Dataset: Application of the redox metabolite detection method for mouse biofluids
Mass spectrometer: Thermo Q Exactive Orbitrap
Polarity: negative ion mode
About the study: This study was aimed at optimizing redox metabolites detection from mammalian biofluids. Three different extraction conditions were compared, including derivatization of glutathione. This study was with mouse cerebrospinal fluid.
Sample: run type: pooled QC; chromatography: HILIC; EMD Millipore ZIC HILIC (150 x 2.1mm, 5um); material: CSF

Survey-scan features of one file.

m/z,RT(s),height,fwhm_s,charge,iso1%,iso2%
356.885,1158,4.4e4,18,-,-,-
746.749,1158,3.3e4,11,-,-,-
125.061,1158,3.0e4,18,-,-,-
423.871,1158,2.4e4,10,-,-,-
143.035,1158,2.3e4,27,-,-,-
123.045,1158,1.9e4,6,-,-,-
350.892,1159,3.1e4,9,-,-,-
417.856,1159,8.3e4,20,-,-,-
384.876,1159,4.5e4,12,-,-,-
409.868,1159,4.2e4,12,-,-,-
924.679,1159,3.1e4,12,-,-,-
578.815,1159,3.1e4,14,-,-,-
492.845,1159,2.9e4,6,-,-,-
509.838,1159,2.5e4,9,-,-,-
514.824,1159,2.0e4,12,-,-,-
236.174,1159,2.0e4,9,-,-,-
111.028,1159,2.0e4,15,-,-,-
179.056,1159,1.9e4,20,-,-,-
662.772,1160,4.4e4,18,-,-,-
87.045,1161,1.8e5,47,-,-,-
298.047,1161,4.1e4,18,-,-,-
548.816,1161,3.3e4,8,-,-,-
134.048,1161,3.2e4,8,-,-,-
355.873,1161,2.5e4,10,-,-,-
601.799,1161,2.5e4,12,-,-,-
201.113,1161,2.1e4,8,-,-,-
86.025,1161,2.1e4,9,-,-,-
280.943,1161,1.9e4,11,-,-,-
567.801,1161,1.8e4,8,-,-,-
403.875,1162,3.2e4,17,-,-,-
93.035,1162,2.5e5,68,-,-,-
395.969,1162,3.9e4,3,-,-,-
306.985,1162,3.3e4,3,-,-,-
631.798,1162,2.8e4,9,-,-,-
389.871,1162,2.8e4,19,-,-,-
419.867,1162,2.6e4,9,-,-,-
364.991,1162,2.6e4,5,-,-,-
621.798,1162,2.5e4,11,-,-,-
644.787,1162,2.3e4,11,-,-,-
674.781,1162,2.2e4,14,-,-,-
760.752,1162,2.1e4,9,-,-,-
576.803,1163,5.0e4,18,-,-,-
584.823,1163,2.0e4,24,-,-,-
135.030,1164,2.5e5,44,-,-,-
682.771,1164,4.6e4,27,-,-,-
768.740,1164,3.8e4,14,-,-,-
863.724,1164,2.3e4,9,-,-,-
125.097,1164,2.0e4,23,-,-,-
927.686,1164,1.9e4,12,-,-,-
112.040,1165,3.3e4,33,-,-,-
792.746,1165,2.6e4,8,-,-,-
149.061,1165,2.3e4,21,-,-,-
145.087,1165,2.1e4,11,-,-,-
84.991,1165,1.8e4,8,-,-,-
629.787,1166,4.2e4,21,-,-,-
864.723,1167,6.8e4,42,-,-,-
412.886,1167,5.9e4,29,-,-,-
898.210,1167,4.5e4,36,-,-,-
947.685,1167,4.5e4,9,-,-,-
821.721,1167,3.3e4,35,-,-,-
614.804,1167,3.3e4,5,-,-,-
620.785,1167,3.2e4,6,-,-,-
470.838,1167,3.0e4,6,-,-,-
221.182,1167,2.7e4,14,-,-,-
568.814,1167,2.5e4,23,-,-,-
370.889,1167,2.5e4,5,-,-,-
89.043,1167,2.3e4,6,-,-,-
94.030,1167,2.1e4,6,-,-,-
147.030,1168,1.3e5,101,-,-,-
235.121,1168,3.8e4,5,-,-,-
168.013,1168,3.6e4,384,-,-,-
873.715,1168,3.5e4,32,-,-,-
757.761,1168,3.5e4,21,-,-,-
895.706,1168,3.5e4,14,-,-,-
442.865,1168,3.0e4,34,-,-,-
716.759,1168,2.1e4,12,-,-,-
508.836,1168,1.9e4,9,-,-,-
108.046,1168,1.8e4,11,-,-,-
163.113,1168,1.8e4,6,-,-,-
664.783,1170,2.1e4,30,-,-,-
792.246,1170,5.4e4,36,-,-,-
375.870,1170,2.4e4,5,-,-,-
126.020,1170,2.3e4,26,-,-,-
558.818,1170,2.0e4,3,-,-,-
843.729,1171,2.8e4,18,-,-,-
223.077,1171,2.0e4,8,-,-,-
416.948,1171,2.0e4,6,-,-,-
944.694,1171,1.9e4,6,-,-,-
368.384,1173,1.0e5,33,2,57,-
401.370,1173,9.6e4,46,-,-,-
633.297,1173,7.0e4,6,-,-,-
560.317,1173,4.9e4,15,2,65,-
860.387,1173,4.4e4,26,-,-,-
402.873,1173,4.3e4,41,-,-,-
894.703,1173,4.2e4,42,-,-,-
159.103,1173,2.7e4,9,-,-,-
112.999,1173,2.2e4,17,-,-,-
140.966,1173,2.1e4,11,-,-,-
145.087,1173,2.0e4,8,-,-,-
151.040,1174,1.6e5,122,-,-,-
666.783,1174,4.9e4,26,-,-,-
101.989,1174,3.7e4,32,-,-,-
207.953,1174,3.6e4,35,-,-,-
199.098,1174,3.4e4,15,-,-,-
114.020,1174,3.3e4,32,-,-,-
931.029,1174,3.1e4,11,-,-,-
131.071,1174,2.9e4,15,-,-,-
296.908,1174,2.8e4,4,-,-,-
253.927,1174,2.6e4,5,-,-,-
191.129,1174,2.3e4,8,-,-,-
495.835,1174,2.2e4,6,-,-,-
178.096,1174,2.2e4,12,-,-,-
86.025,1174,2.2e4,18,-,-,-
163.077,1174,2.1e4,11,-,-,-
256.927,1174,2.0e4,26,-,-,-
293.920,1176,2.0e4,27,-,-,-
789.409,1176,1.1e5,32,-,-,-
983.677,1176,8.7e4,32,-,-,-
683.443,1176,6.9e4,29,-,-,-
348.888,1176,5.5e4,44,-,-,-
295.907,1176,5.3e4,33,-,-,-
874.704,1176,4.8e4,29,-,-,-
507.836,1176,4.1e4,33,-,-,-
739.763,1176,3.5e4,26,-,-,-
480.853,1176,3.3e4,42,-,-,-
123.971,1176,3.1e4,24,-,-,-
151.077,1176,2.5e4,15,-,-,-
164.964,1176,2.4e4,27,-,-,-
165.997,1176,2.3e4,9,-,-,-
359.892,1176,2.2e4,35,-,-,-
558.818,1176,2.1e4,5,-,-,-
124.972,1176,2.0e4,9,-,-,-
335.900,1177,7.5e4,44,-,-,-
970.688,1177,5.8e4,39,-,-,-
838.397,1177,5.5e4,17,-,-,-
230.936,1177,4.5e4,41,-,-,-
878.714,1177,3.9e4,23,-,-,-
102.990,1177,3.2e4,30,-,-,-
166.023,1177,2.2e4,8,-,-,-
257.981,1177,2.0e4,5,-,-,-
876.714,1177,2.0e4,6,-,-,-
456.939,1177,1.9e4,3,-,-,-
545.826,1177,1.8e4,8,-,-,-
860.052,1179,1.3e5,29,-,-,-
825.231,1179,6.8e4,32,-,-,-
772.250,1179,5.3e4,33,2,120,-
409.867,1179,3.8e4,29,-,-,-
852.717,1179,3.8e4,12,-,-,-
898.710,1179,3.5e4,17,-,-,-
746.748,1179,3.2e4,12,-,-,-
803.407,1179,3.1e4,9,-,-,-
951.193,1179,2.9e4,8,-,-,-
202.953,1179,2.6e4,20,-,-,-
185.971,1179,2.2e4,11,-,-,-
548.830,1179,1.9e4,11,-,-,-
233.191,1179,1.8e4,11,-,-,-
313.918,1180,2.7e4,20,-,-,-
791.744,1180,2.6e5,35,1,20,-
96.988,1180,1.4e5,38,-,-,-
838.062,1180,1.1e5,32,-,-,-
453.850,1180,1.0e5,39,-,-,-
754.087,1180,9.3e4,32,-,-,-
666.282,1180,8.3e4,21,1,13,-
739.262,1180,5.0e4,36,-,-,-
189.943,1180,4.9e4,33,-,-,-
100.002,1180,3.5e4,38,-,-,-
790.746,1180,2.7e4,9,-,-,-
906.698,1180,2.7e4,21,-,-,-
754.422,1180,2.6e4,9,-,-,-
111.045,1180,2.6e4,17,-,-,-
704.777,1180,2.4e4,6,-,-,-
91.638,1180,2.2e4,39,-,-,-
423.871,1180,1.8e4,3,-,-,-
771.748,1182,2.6e5,35,-,-,-
897.709,1182,2.1e5,35,-,-,-
950.692,1182,1.5e5,35,-,-,-
802.740,1182,1.4e5,30,-,-,-
873.383,1182,1.1e5,26,-,-,-
484.850,1182,4.9e4,22,-,-,-
966.017,1182,4.5e4,29,-,-,-
878.214,1182,4.4e4,18,-,-,-
171.961,1182,4.3e4,29,-,-,-
277.925,1182,3.9e4,33,-,-,-
336.901,1182,3.7e4,33,-,-,-
633.797,1182,3.6e4,30,-,-,-
799.731,1182,3.3e4,6,-,-,-
343.897,1182,2.9e4,14,-,-,-
931.362,1182,2.8e4,9,3,202,-
190.955,1182,2.7e4,27,-,-,-
228.205,1182,2.6e4,6,-,-,-
187.955,1182,2.5e4,21,-,-,-
389.878,1182,2.4e4,6,-,-,-
154.087,1182,2.4e4,18,-,-,-
280.943,1182,1.8e4,5,-,-,-
684.782,1183,3.9e4,8,-,-,-
738.760,1183,2.6e5,39,-,-,-
844.728,1183,2.2e5,38,1,21,-
895.373,1183,1.2e5,30,-,-,-
908.707,1183,1.1e5,35,-,-,-
652.791,1183,1.1e5,47,-,-,-
825.733,1183,8.4e4,41,-,-,-
758.759,1183,8.4e4,45,-,-,-
767.418,1183,7.5e4,36,-,-,-
272.922,1183,6.4e4,44,-,-,-
686.280,1183,6.2e4,36,-,-,-
613.301,1183,5.8e4,36,-,-,-
845.229,1183,5.5e4,27,2,85,-
788.738,1183,5.2e4,45,-,-,-
896.041,1183,3.8e4,12,-,-,-
825.064,1183,3.7e4,26,-,-,-
190.944,1183,3.3e4,26,-,-,-
909.037,1183,3.2e4,8,-,-,-
208.954,1183,2.9e4,14,-,-,-
91.639,1183,2.6e4,42,-,-,-
246.930,1183,2.5e4,5,-,-,-
133.066,1183,2.5e4,17,-,-,-
212.002,1183,2.5e4,27,-,-,-
159.103,1183,2.3e4,12,-,-,-
277.145,1183,2.3e4,6,-,-,-
810.740,1183,2.2e4,12,-,-,-
223.077,1183,2.1e4,8,-,-,-
249.171,1183,1.8e4,11,-,-,-
394.965,1185,1.6e5,4,-,-,-
348.388,1185,1.2e5,32,-,-,-
732.095,1185,7.0e4,33,-,-,-
719.266,1185,6.5e4,39,2,101,-
944.027,1185,6.5e4,30,-,-,-
246.942,1185,6.1e4,18,-,-,-
789.742,1185,4.4e4,30,-,-,-
684.112,1185,2.1e4,8,-,-,-
580.313,1185,2.1e4,6,-,-,-
139.077,1185,1.8e4,8,-,-,-
80.012,1186,8.0e4,39,-,-,-
439.863,1186,7.7e4,46,-,-,-
613.802,1186,7.2e4,42,-,-,-
871.378,1186,2.4e4,12,-,-,-
399.884,1186,2.2e4,35,-,-,-
579.812,1188,1.3e5,18,1,18,-
526.828,1188,5.6e4,12,-,-,-
803.073,1188,4.5e4,18,-,-,-
505.834,1188,4.0e4,9,-,-,-
874.051,1188,3.9e4,8,-,-,-
859.386,1188,3.2e4,11,-,-,-
928.688,1188,2.9e4,6,-,-,-
754.755,1188,2.8e4,8,-,-,-
644.787,1188,2.7e4,6,-,-,-
803.407,1188,2.6e4,6,-,-,-
267.233,1188,1.9e4,9,-,-,-
877.713,1189,2.1e5,33,1,17,-
96.977,1189,5.7e4,101,-,-,-
314.900,1189,4.9e4,28,-,-,-
696.774,1189,4.0e4,23,-,-,-
683.777,1189,2.4e4,14,-,-,-
180.958,1189,2.1e4,6,-,-,-
715.756,1191,3.9e4,38,-,-,-
931.028,1191,3.0e4,8,-,-,-
598.810,1191,3.0e4,6,-,-,-
167.038,1191,2.5e4,24,-,-,-
111.045,1191,2.4e4,6,-,-,-
142.983,1191,2.3e4,6,-,-,-
545.827,1191,1.8e4,17,-,-,-
547.828,1192,4.3e4,9,1,31,-
165.997,1192,2.5e4,9,-,-,-
735.753,1194,4.2e4,47,-,-,-
654.786,1194,2.6e4,32,-,-,-
96.009,1194,2.5e4,8,-,-,-
495.835,1194,2.5e4,11,-,-,-
737.762,1194,2.5e4,12,-,-,-
843.729,1194,1.9e4,6,-,-,-
694.767,1195,2.2e4,41,-,-,-
651.794,1195,2.7e4,3,-,-,-
515.831,1195,2.6e4,22,-,-,-
126.020,1195,2.0e4,9,-,-,-
609.791,1197,4.9e4,10,-,-,-
841.720,1197,4.1e4,33,-,-,-
726.750,1197,3.3e4,9,-,-,-
168.013,1197,2.9e4,23,-,-,-
151.076,1197,2.6e4,15,-,-,-
601.800,1197,2.4e4,8,-,-,-
213.143,1197,2.1e4,6,-,-,-
130.087,1197,2.0e4,6,-,-,-
125.097,1197,1.9e4,12,-,-,-
478.858,1198,6.3e4,57,-,-,-
799.731,1198,3.6e4,11,-,-,-
336.889,1198,3.5e4,9,-,-,-
403.875,1198,3.4e4,11,-,-,-
673.770,1198,3.4e4,12,1,62,-
693.765,1198,3.1e4,12,-,-,-
462.849,1198,2.9e4,8,-,-,-
389.871,1198,2.7e4,4,-,-,-
548.816,1198,2.6e4,5,-,-,-
395.969,1198,2.3e4,11,-,-,-
567.802,1198,2.3e4,24,-,-,-
924.683,1198,2.1e4,6,-,-,-
351.891,1198,2.1e4,9,-,-,-
221.118,1198,1.8e4,6,-,-,-
640.782,1200,4.4e4,11,-,-,-
746.748,1200,3.2e4,11,-,-,-
779.736,1200,2.6e4,14,-,-,-
472.850,1200,2.3e4,8,-,-,-
346.914,1200,2.2e4,21,-,-,-
108.046,1200,1.9e4,17,-,-,-
518.850,1201,2.4e4,15,-,-,-
386.881,1202,7.0e4,50,-,-,-
620.786,1202,3.2e4,21,-,-,-
370.889,1202,2.3e4,8,-,-,-
524.830,1202,2.0e4,12,-,-,-
333.899,1203,3.1e4,18,-,-,-
311.891,1203,5.9e4,30,-,-,-
840.706,1203,4.8e4,14,-,-,-
500.815,1203,4.7e4,14,-,-,-
350.893,1203,3.5e4,14,-,-,-
438.866,1203,3.5e4,21,-,-,-
452.837,1203,2.5e4,10,-,-,-
411.863,1203,2.5e4,8,-,-,-
134.047,1203,2.1e4,12,-,-,-
141.056,1203,2.1e4,35,-,-,-
584.790,1203,2.1e4,5,-,-,-
568.814,1203,2.0e4,21,-,-,-
123.009,1203,1.9e4,14,-,-,-
587.798,1203,1.8e4,6,-,-,-
444.849,1204,1.8e4,14,-,-,-
408.855,1205,9.9e4,12,-,-,-
352.895,1205,3.0e4,15,-,-,-
303.903,1205,2.6e4,17,-,-,-
424.853,1205,2.6e4,6,-,-,-
166.023,1205,2.4e4,11,-,-,-
391.867,1205,2.3e4,8,-,-,-
946.671,1205,2.3e4,15,-,-,-
288.887,1205,2.2e4,6,-,-,-
371.871,1205,2.1e4,6,-,-,-
423.871,1205,2.0e4,17,-,-,-
458.830,1205,1.9e4,13,-,-,-
540.820,1205,1.9e4,8,-,-,-
280.942,1205,1.8e4,14,-,-,-
497.830,1205,1.8e4,3,-,-,-
375.869,1206,4.9e4,14,-,-,-
394.965,1206,1.8e5,6,1,13,8
291.895,1206,8.3e4,23,-,-,-
628.772,1206,7.1e4,12,-,-,-
562.800,1206,4.0e4,18,-,-,-
734.738,1206,3.6e4,11,-,-,-
406.881,1206,3.0e4,11,-,-,-
338.885,1206,3.0e4,5,-,-,-
125.024,1206,2.1e4,33,-,-,-
558.802,1206,2.1e4,8,-,-,-
488.828,1206,2.0e4,17,-,-,-
227.071,1206,2.0e4,14,-,-,-
373.885,1206,1.8e4,9,-,-,-
355.872,1207,6.6e4,12,-,-,-
522.806,1208,6.5e4,16,-,-,-
434.843,1208,5.4e4,17,-,-,-
388.867,1208,2.9e4,5,-,-,-
340.910,1208,2.6e4,15,-,-,-
212.002,1208,2.3e4,15,-,-,-
126.020,1208,2.3e4,17,-,-,-
418.867,1208,2.0e4,14,-,-,-
564.795,1208,2.0e4,9,-,-,-
606.779,1208,1.9e4,20,-,-,-
399.855,1208,1.8e4,13,-,-,-
262.908,1209,7.6e4,23,-,-,-
405.847,1209,3.6e4,6,-,-,-
352.865,1209,3.5e4,4,-,-,-
494.831,1209,2.6e4,6,-,-,-
183.139,1209,1.8e4,8,-,-,-
350.870,1210,1.6e5,23,-,-,-
394.851,1210,5.5e4,20,-,-,-
382.865,1210,2.7e4,16,-,-,-
396.853,1211,2.7e4,7,-,-,-
422.857,1211,2.5e4,12,-,-,-
312.902,1211,1.9e4,12,-,-,-
456.835,1212,8.3e4,18,-,-,-
416.842,1212,1.6e5,17,-,-,-
163.077,1212,2.6e4,21,-,-,-
372.861,1212,2.4e4,9,-,-,-
450.817,1212,2.3e4,23,-,-,-
368.871,1212,1.8e4,18,-,-,-
538.780,1213,2.0e4,12,-,-,-
300.917,1214,4.0e4,14,-,-,-
516.789,1214,2.0e4,9,-,-,-
383.857,1214,1.9e4,5,-,-,-
312.876,1214,1.8e4,15,-,-,-
244.906,1215,2.7e5,43,-,-,-
223.134,1215,2.9e4,5,-,-,-
432.816,1217,5.0e4,32,-,-,-
472.809,1217,3.3e4,17,-,-,-
398.840,1217,2.4e4,3,-,-,-
246.904,1217,2.1e4,17,-,-,-
498.798,1217,2.0e4,8,-,-,-
211.145,1217,1.8e4,12,-,-,-
310.878,1218,1.7e5,34,-,-,-
220.147,1218,3.5e4,9,-,-,-
240.059,1218,2.2e4,5,-,-,-
265.164,1218,1.9e4,8,-,-,-
482.825,1218,1.9e4,12,-,-,-
93.035,1220,2.3e5,17,-,-,-
344.853,1220,3.9e4,46,-,-,-
322.895,1220,2.8e4,15,-,-,-
413.834,1220,1.8e4,9,-,-,-
394.966,1221,2.2e5,6,1,14,-
